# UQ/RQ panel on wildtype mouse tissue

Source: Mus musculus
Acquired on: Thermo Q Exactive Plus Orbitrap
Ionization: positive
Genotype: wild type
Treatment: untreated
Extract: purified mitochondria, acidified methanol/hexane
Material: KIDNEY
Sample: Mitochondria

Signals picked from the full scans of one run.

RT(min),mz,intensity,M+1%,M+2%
5.80,871.739,2.9e5,56,-
5.80,866.783,2.2e5,41,-
5.80,898.756,2.1e5,-,-
5.81,892.800,3.1e5,-,-
5.81,852.631,3.1e5,57,24
5.81,893.728,2.0e5,-,-
5.83,914.782,1.8e5,48,-
5.84,772.527,5.3e5,-,-
5.84,916.807,3.8e5,57,56
5.84,888.768,2.9e5,-,-
5.84,889.796,1.6e5,-,-
5.85,868.738,4.0e5,-,-
5.85,869.732,3.9e5,-,-
5.85,680.481,2.8e5,-,-
5.86,890.785,7.0e5,57,-
5.88,864.768,4.3e5,57,-
5.92,895.747,6.5e5,-,-
5.93,915.677,1.8e5,-,-
5.94,773.549,2.3e5,-,-
5.94,796.668,2.1e5,60,24
5.97,946.786,8.0e5,69,31
5.97,967.713,2.8e5,68,31
5.99,951.742,4.0e5,71,29
6.00,920.771,1.3e6,70,28
6.00,925.726,6.4e5,68,-
6.00,941.698,5.4e5,64,30
6.04,862.681,2.0e5,59,-
6.07,896.770,1.8e6,62,23
6.07,844.740,5.2e5,63,20
6.07,849.695,2.9e5,61,19
6.07,865.662,1.7e5,59,-
6.07,818.726,1.6e5,55,23
6.08,901.725,1.2e6,62,20
6.08,917.696,5.1e5,63,31
6.13,875.710,7.3e5,59,20
6.14,758.223,2.6e6,73,62
6.14,870.755,1.1e6,64,23
6.15,891.677,3.9e5,70,36
6.20,808.668,1.2e6,61,16
6.22,948.803,2.9e5,-,-
6.24,892.811,1.9e5,51,-
6.25,922.787,5.6e5,86,-
6.25,794.639,1.9e5,-,-
6.28,796.667,2.0e5,55,19
6.34,885.668,2.9e5,64,27
6.35,880.720,5.7e5,64,22
6.35,863.696,3.8e5,66,25
6.41,922.788,5.6e5,-,-
6.41,948.803,3.0e5,72,38
6.42,927.741,4.9e5,66,-
6.42,943.715,2.7e5,71,-
6.42,953.757,2.6e5,68,32
6.44,901.726,3.0e5,60,-
6.50,903.741,1.4e6,63,21
6.50,630.619,3.0e5,48,-
6.52,898.786,2.1e6,62,23
6.52,919.714,7.3e5,67,29
6.54,872.771,2.0e6,60,21
6.54,846.755,7.6e5,59,21
6.55,877.726,1.3e6,61,19
6.55,893.700,7.0e5,61,28
6.55,851.711,4.1e5,58,18
6.55,867.684,2.6e5,59,26
6.56,820.739,2.5e5,60,23
6.59,825.696,1.6e5,55,22
6.72,924.805,3.0e5,75,-
6.73,929.757,2.1e5,65,-
6.81,860.773,2.6e5,57,-
6.81,886.790,2.3e5,63,30
6.82,865.728,1.8e5,61,24
6.82,891.742,1.7e5,58,-
7.00,905.757,1.1e6,64,22
7.01,900.802,1.7e6,61,22
7.01,921.730,5.9e5,63,28
7.02,601.524,1.9e5,-,-
7.04,895.715,5.9e5,62,29
7.05,874.787,1.9e6,61,20
7.06,810.694,2.4e5,-,-
7.08,879.742,1.1e6,60,21
7.09,832.241,9.1e5,78,73
7.10,848.771,8.3e5,59,18
7.14,853.726,7.1e5,57,18
7.16,869.700,3.9e5,63,28
7.22,810.673,1.6e5,-,-
7.23,640.589,3.3e5,-,-
7.30,668.620,4.6e5,46,13
7.39,888.802,2.6e5,60,-
7.41,893.758,2.2e5,64,-
7.41,909.727,1.6e5,60,-
7.43,867.743,1.6e5,54,-
7.44,862.786,1.7e5,-,-
7.49,638.607,2.1e5,43,-
7.53,680.482,1.9e5,-,-
7.64,933.788,2.2e5,67,24
7.64,928.836,1.9e5,69,-
7.65,923.748,4.4e5,63,29
7.67,902.818,8.9e5,64,27
7.67,907.773,8.6e5,62,21
7.72,897.731,3.7e5,66,28
7.73,876.802,9.7e5,62,20
